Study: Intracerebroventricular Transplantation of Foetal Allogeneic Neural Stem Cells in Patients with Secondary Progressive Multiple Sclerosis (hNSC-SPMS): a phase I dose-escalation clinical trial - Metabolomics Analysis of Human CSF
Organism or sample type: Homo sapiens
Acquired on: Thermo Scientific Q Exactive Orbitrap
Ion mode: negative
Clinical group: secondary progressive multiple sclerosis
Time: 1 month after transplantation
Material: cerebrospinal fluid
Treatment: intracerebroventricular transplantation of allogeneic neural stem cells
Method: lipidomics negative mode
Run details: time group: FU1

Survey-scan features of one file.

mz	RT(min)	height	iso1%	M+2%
227.0219	0.06	9.1e3	-	-
277.1309	0.07	9.2e3	-	-
152.0456	0.07	8.4e3	-	-
174.9333	0.07	8.4e3	-	-
229.1192	0.07	8.3e3	-	-
285.1360	0.07	8.2e3	-	-
172.0618	0.07	7.6e3	-	-
226.0288	0.08	7.4e3	-	-
372.0663	0.08	8.4e3	-	-
242.1510	0.09	7.4e3	-	-
172.8890	0.09	7.3e3	-	-
225.1858	0.10	9.2e3	-	-
282.1827	0.11	1.0e4	-	-
230.1300	0.11	9.0e3	-	-
136.0393	0.11	8.9e3	-	-
148.0871	0.11	8.2e3	-	-
207.0772	0.11	8.2e3	-	-
154.1058	0.12	8.0e3	-	-
320.1983	0.12	7.3e3	-	-
172.0873	0.13	8.7e3	-	-
150.0119	0.13	8.1e3	-	-
329.0219	0.13	6.9e3	-	-
182.1180	0.13	8.0e3	-	-
200.1733	0.13	7.6e3	-	-
149.0598	0.14	8.3e3	-	-
614.5558	0.20	1.2e5	-	-
788.4326	0.20	1.1e5	-	-
350.9017	0.22	1.1e5	-	-
316.9870	0.22	1.0e5	-	-
645.1316	0.22	8.3e4	-	-
484.6672	0.24	1.2e5	-	-
424.7114	0.24	1.1e5	-	-
608.5980	0.24	1.1e5	-	-
572.1128	0.24	9.3e4	-	-
540.6288	0.26	1.2e5	-	-
204.9412	0.26	1.1e5	-	-
450.7532	0.26	1.1e5	-	-
406.9253	0.26	1.1e5	-	-
482.6702	0.26	1.1e5	-	-
426.9065	0.26	1.1e5	-	-
636.7208	0.26	1.1e5	-	-
194.9851	0.26	1.1e5	-	-
772.6873	0.26	1.1e5	-	-
700.5540	0.26	1.1e5	-	-
436.8017	0.26	1.1e5	-	-
320.8842	0.26	1.0e5	-	-
428.9039	0.26	9.4e4	-	-
532.7562	0.26	9.3e4	-	-
746.6457	0.26	9.1e4	-	-
400.9417	0.26	8.8e4	-	-
496.7585	0.26	7.9e4	-	-
546.8873	0.26	7.5e4	-	-
488.9285	0.28	1.2e5	-	-
740.7722	0.28	1.2e5	-	-
630.6459	0.28	1.2e5	-	-
536.7755	0.28	1.2e5	-	-
412.8443	0.28	1.1e5	-	-
736.6944	0.28	1.1e5	-	-
818.7796	0.28	1.1e5	-	-
554.7176	0.28	1.0e5	-	-
460.8482	0.28	9.8e4	-	-
316.8071	0.30	1.2e5	-	-
518.9179	0.30	1.1e5	-	-
682.8133	0.30	9.6e4	-	-
570.9322	0.30	9.0e4	-	-
350.9635	0.30	9.0e4	-	-
576.8770	0.30	6.9e4	-	-
422.8550	0.32	1.2e5	-	-
602.8094	0.32	1.2e5	-	-
256.8512	0.32	1.1e5	-	-
378.9561	0.32	1.0e5	-	-
163.0604	0.32	9.2e4	-	-
473.0750	0.32	8.1e4	-	-
774.9960	0.34	1.2e5	-	-
650.8985	0.34	1.1e5	-	-
730.9030	0.34	1.1e5	-	-
194.1030	0.34	1.0e5	-	-
568.9782	0.34	1.0e5	-	-
544.8511	0.34	1.0e5	-	-
676.9793	0.34	9.9e4	-	-
391.0719	0.34	9.6e4	-	-
198.8919	0.34	7.8e4	-	-
500.9523	0.34	7.1e4	-	-
486.8923	0.34	7.0e4	-	-
594.8923	0.34	6.7e4	-	-
514.9696	0.34	5.6e4	-	-
700.9415	0.36	1.1e5	-	-
566.9235	0.36	1.1e5	-	-
536.9340	0.36	1.1e5	-	-
320.9974	0.36	9.8e4	-	-
372.9277	0.36	9.4e4	-	-
701.0238	0.36	9.4e4	-	-
442.9930	0.36	9.1e4	-	-
592.9397	0.36	8.4e4	-	-
902.9257	0.36	8.3e4	-	-
782.9439	0.36	7.7e4	-	-
510.9360	0.36	6.9e4	-	-
224.9337	0.36	6.8e4	-	-
306.9559	0.36	6.7e4	-	-
542.8789	0.36	6.2e4	-	-
926.9682	0.36	6.0e4	-	-
672.9717	0.39	1.2e5	-	-
724.9854	0.39	1.2e5	-	-
413.0038	0.39	1.1e5	-	-
508.9648	0.39	1.0e5	-	-
680.9588	0.39	1.0e5	-	-
344.9328	0.39	9.9e4	-	-
426.9616	0.39	9.7e4	-	-
762.9625	0.39	9.1e4	-	-
754.9765	0.39	8.8e4	-	-
598.9556	0.39	8.0e4	-	-
806.9880	0.39	7.8e4	-	-
844.9659	0.39	7.6e4	-	-
484.9206	0.39	7.5e4	-	-
516.9521	0.39	6.2e4	-	-
262.9294	0.39	5.8e4	-	-
682.9745	0.39	5.7e4	-	-
164.0821	0.40	9.7e4	-	-
360.9901	0.40	6.5e4	-	-
600.9715	0.40	5.8e4	-	-
344.9586	0.40	5.7e4	-	-
434.9489	0.40	5.4e4	-	-
630.9605	0.40	4.3e4	-	-
154.0613	0.40	3.3e4	-	-
314.9691	0.41	1.1e5	-	-
224.0318	0.41	9.2e4	-	-
227.1011	0.41	6.8e4	-	-
436.9648	0.41	3.5e4	-	-
635.0003	0.41	3.3e4	-	-
552.9987	0.41	3.2e4	-	-
422.9912	0.41	3.0e4	-	-
173.1037	0.42	6.5e4	-	-
232.9654	0.42	6.0e4	-	-
188.0823	0.42	4.5e4	-	-
217.1092	0.42	4.1e4	-	-
529.0381	0.42	4.0e4	-	-
301.0060	0.42	3.9e4	-	-
203.0933	0.42	3.7e4	-	-
262.9554	0.42	2.9e4	-	-
231.0903	0.42	2.4e4	-	-
348.8822	0.42	2.3e4	-	-
447.0352	0.42	1.1e5	-	-
242.1762	0.42	8.3e4	-	-
145.0972	0.42	5.8e4	-	-
222.1245	0.42	5.6e4	-	-
255.1076	0.42	5.1e4	-	-
196.1086	0.42	3.2e4	-	-
174.0665	0.42	3.2e4	-	-
381.0097	0.42	3.1e4	-	-
470.9960	0.42	2.4e4	-	-
213.0851	0.42	2.2e4	-	-
252.1354	0.42	2.2e4	-	-
254.0007	0.43	6.6e4	-	-
220.0207	0.43	5.3e4	-	-
255.9978	0.43	4.5e4	-	-
282.9581	0.43	3.8e4	-	-
262.0977	0.43	3.2e4	-	-
276.9920	0.43	3.0e4	-	-
180.0771	0.43	2.6e4	-	-
191.0821	0.44	4.1e4	-	-
191.0932	0.44	3.4e4	-	-
463.0124	0.44	2.8e4	-	-
235.1200	0.44	2.6e4	-	-
273.1360	0.44	2.0e4	-	-
219.1249	0.44	2.3e4	-	-
166.9929	0.44	1.9e4	-	-
229.1094	0.45	3.3e4	-	-
219.0270	0.45	1.6e4	-	-
147.0667	0.45	1.6e4	-	-
204.1139	0.46	5.2e4	-	-
201.0776	0.46	1.5e4	-	-
185.0824	0.46	1.5e4	-	-
176.9801	0.47	2.9e4	-	-
192.9581	0.47	1.3e4	-	-
447.0829	0.47	1.0e4	-	-
135.0440	0.48	9.6e3	-	-
143.9904	0.49	1.5e4	-	-
241.0633	0.49	9.1e3	-	-
226.0292	0.50	1.3e4	-	-
178.9720	0.50	1.3e4	-	-
179.0818	0.51	4.3e4	-	-
219.1135	0.51	2.4e4	-	-
308.9307	0.51	1.4e4	-	-
235.1088	0.51	1.3e4	-	-
296.1618	0.51	1.2e4	-	-
146.0813	0.51	1.1e4	-	-
304.1671	0.51	9.0e3	-	-
225.0617	0.51	8.8e4	-	-
150.9879	0.51	6.3e4	-	-
209.0667	0.51	4.8e4	-	-
284.0304	0.51	3.3e4	-	-
351.0164	0.51	2.4e4	-	-
323.9266	0.51	2.2e4	-	-
179.0930	0.51	2.2e4	-	-
310.9315	0.51	1.8e4	-	-
320.9275	0.51	1.8e4	-	-
178.0615	0.51	1.6e4	-	-
325.9268	0.51	1.3e4	-	-
245.1407	0.51	1.3e4	-	-
304.9326	0.51	1.2e4	-	-
168.9985	0.51	1.2e4	-	-
282.1826	0.51	1.1e4	-	-
247.0440	0.51	1.1e4	-	-
242.0379	0.52	3.2e4	-	-
175.0869	0.52	2.7e4	-	-
326.9264	0.52	2.7e4	-	-
152.9672	0.52	2.2e4	-	-
307.9318	0.52	1.8e4	-	-
274.1565	0.52	1.6e4	-	-
142.0400	0.52	8.5e3	-	-
285.0264	0.53	2.8e4	-	-
243.0358	0.53	2.2e4	-	-
433.0196	0.53	2.1e4	-	-
207.1246	0.53	1.5e4	-	-
509.1190	0.53	1.4e4	-	-
322.9257	0.53	1.0e4	-	-
247.0314	0.54	1.8e4	-	-
226.0613	0.54	1.5e4	-	-
299.0066	0.54	4.4e4	-	-
305.0312	0.54	4.0e4	-	-
206.9422	0.54	1.1e4	-	-
137.0346	0.54	1.1e4	-	-
276.1719	0.55	1.1e4	-	-
302.1624	0.55	1.0e4	-	-
144.1020	0.55	7.9e3	-	-
181.0351	0.56	3.1e4	-	-
255.1717	0.56	1.4e4	-	-
207.0882	0.56	1.2e4	-	-
221.0930	0.56	1.2e4	-	-
214.1085	0.56	8.8e3	-	-
170.0927	0.57	1.4e4	-	-
167.1181	0.57	1.1e4	-	-
227.0219	0.58	1.3e4	-	-
262.1200	0.58	1.1e4	-	-
227.0936	0.58	1.0e4	-	-
165.0854	0.58	9.1e3	-	-
231.1138	0.58	8.8e3	-	-
225.1857	0.60	8.8e3	-	-
155.0816	0.62	3.6e4	-	-
160.0871	0.62	1.2e4	-	-
246.1358	0.62	9.7e3	-	-
263.1403	0.62	9.6e3	-	-
171.0669	0.63	2.6e4	-	-
251.1403	0.63	1.9e4	-	-
256.1204	0.63	1.1e4	-	-
219.0885	0.63	1.1e4	-	-
244.1554	0.63	9.2e3	-	-
156.0770	0.63	8.5e3	-	-
210.0881	0.63	8.4e3	-	-
134.0349	0.63	1.6e4	-	-
194.1294	0.63	1.0e4	-	-
372.0660	0.63	9.3e3	-	-
242.1046	0.63	9.3e3	-	-
128.0342	0.63	8.9e3	-	-
204.0774	0.64	1.4e4	-	-
499.0903	0.64	9.4e3	-	-
282.1827	0.64	9.3e3	-	-
194.0817	0.64	9.0e3	-	-
169.0975	0.65	5.5e4	-	-
153.0660	0.65	3.7e4	-	-
250.1197	0.65	2.5e4	-	-
218.1296	0.65	1.6e4	-	-
228.1142	0.65	1.0e4	-	-
230.0934	0.65	9.2e3	-	-
244.1092	0.65	8.5e3	-	-
136.0393	0.65	7.9e3	-	-
224.0319	0.66	6.1e4	-	-
179.1012	0.66	1.6e4	-	-
185.1289	0.66	1.1e4	-	-
285.1360	0.66	1.1e4	-	-
218.1045	0.66	1.0e4	-	-
129.0545	0.66	8.4e3	-	-
182.1010	0.66	7.6e3	-	-
187.1082	0.66	9.5e3	-	-
293.1623	0.67	9.3e3	-	-
215.0933	0.68	2.6e4	-	-
133.0760	0.68	9.5e3	-	-
232.9654	0.68	8.1e3	-	-
143.0201	0.68	7.8e3	-	-
134.0712	0.68	1.2e4	-	-
201.1240	0.68	8.2e3	-	-
241.1095	0.69	1.3e4	-	-
182.1180	0.69	9.6e3	-	-
161.8932	0.70	6.3e4	-	-
229.1191	0.70	9.8e3	-	-
257.1408	0.70	8.2e3	-	-
176.9802	0.70	1.1e4	-	-
198.0772	0.70	9.7e3	-	-
215.1399	0.70	9.0e3	-	-
186.0775	0.70	8.9e3	-	-
158.8922	0.71	5.7e4	-	-
151.0867	0.71	4.9e4	-	-
191.1014	0.71	9.9e3	-	-
170.0716	0.71	9.5e3	-	-
216.0888	0.71	7.9e3	-	-
156.0558	0.72	1.5e4	-	-
194.0817	0.72	8.1e3	-	-
225.1857	0.72	7.4e3	-	-
263.1404	0.73	1.1e4	-	-
151.0697	0.73	1.1e4	-	-
203.9406	0.73	9.4e3	-	-
271.1667	0.73	8.9e3	-	-
183.0667	0.73	7.9e3	-	-
238.8918	0.73	7.1e3	-	-
144.0656	0.74	1.7e4	-	-
233.1406	0.74	1.1e4	-	-
189.1239	0.74	9.6e3	-	-
293.1623	0.74	8.5e3	-	-
231.1345	0.75	1.3e4	-	-
221.0929	0.75	1.0e4	-	-
265.1673	0.75	1.0e4	-	-
187.0619	0.75	9.4e3	-	-
133.0508	0.75	7.9e3	-	-
159.8930	0.75	1.0e5	-	-
164.8946	0.75	6.3e4	-	-
132.0556	0.75	3.1e4	-	-
131.0353	0.75	1.4e4	-	-
160.8918	0.76	1.0e5	-	-
156.8939	0.76	8.7e4	-	-
208.0975	0.76	1.1e4	-	-
163.0505	0.76	9.4e3	-	-
166.9743	0.76	9.2e3	-	-
166.0977	0.77	3.6e4	-	-
214.1085	0.77	9.1e3	-	-
169.0862	0.77	9.0e3	-	-
285.1360	0.77	8.8e3	-	-
291.1468	0.78	1.1e4	-	-
187.0976	0.78	1.0e4	-	-
277.1309	0.78	9.6e3	-	-
308.1983	0.78	9.1e3	-	-
274.1313	0.78	7.9e3	-	-
243.1350	0.79	1.1e4	-	-
209.1040	0.79	1.0e4	-	-
189.0664	0.79	9.6e3	-	-
184.1166	0.79	9.3e3	-	-
304.1672	0.79	8.7e3	-	-
256.1304	0.79	8.4e3	-	-
167.0817	0.80	6.5e4	-	-
192.1138	0.80	4.7e4	-	-
154.0976	0.80	2.7e4	-	-
186.0667	0.80	9.4e3	-	-
300.1469	0.80	8.9e3	-	-
242.1045	0.80	9.3e3	-	-
366.0339	0.80	8.0e3	-	-
158.0352	0.81	8.1e3	-	-
239.2016	0.81	7.4e3	-	-
272.1514	0.81	6.9e3	-	-
165.0660	0.82	4.2e4	-	-
264.9521	0.82	3.0e4	-	-
213.1241	0.82	2.2e4	-	-
426.0225	0.82	1.8e4	-	-
175.0617	0.82	1.7e4	-	-
301.0604	0.82	9.3e3	-	-
524.1354	0.82	8.5e3	-	-
212.0931	0.82	7.2e3	-	-
140.0819	0.83	1.4e4	-	-
225.1857	0.83	9.2e3	-	-
229.1191	0.83	9.0e3	-	-
327.1930	0.83	8.8e3	-	-
242.1510	0.83	8.0e3	-	-
237.0440	0.84	1.0e4	-	-
211.0460	0.84	8.9e3	-	-
204.9035	0.84	3.5e4	-	-
160.0508	0.84	1.5e4	-	-
142.0499	0.84	1.0e4	-	-
200.0930	0.84	7.7e3	-	-
168.0019	0.84	7.4e3	-	-
149.0710	0.85	8.4e4	10	-
159.0668	0.85	2.3e4	-	-
204.9399	0.85	2.1e4	-	-
241.1193	0.85	1.8e4	-	-
302.1624	0.85	1.1e4	-	-
182.1179	0.85	1.0e4	-	-
133.0508	0.85	9.7e3	-	-
172.0873	0.85	7.2e3	-	-
137.0710	0.86	1.1e5	9	-
153.1024	0.86	8.7e4	-	-
190.0979	0.86	8.1e4	-	-
163.0868	0.86	7.4e4	13	14
176.0822	0.86	6.8e4	-	-
194.0929	0.86	4.1e4	-	-
127.0865	0.86	3.9e4	-	-
162.0664	0.86	3.5e4	-	-
177.0771	0.86	3.4e4	-	-
130.0399	0.86	3.1e4	-	-
202.9029	0.86	2.5e4	-	-
266.1513	0.86	2.3e4	-	-
236.1042	0.86	1.9e4	-	-
206.9057	0.86	1.6e4	-	-
200.1287	0.86	1.3e4	-	-
226.1084	0.86	1.0e4	-	-
168.9985	0.86	9.2e3	-	-
203.0822	0.86	7.5e3	-	-
271.1203	0.86	7.3e3	-	-
246.1359	0.86	9.5e3	-	-
499.0904	0.86	9.3e3	-	-
236.1402	0.87	6.4e4	-	-
168.1134	0.87	1.8e4	-	-
293.1623	0.87	1.1e4	-	-
197.1542	0.87	9.9e3	-	-
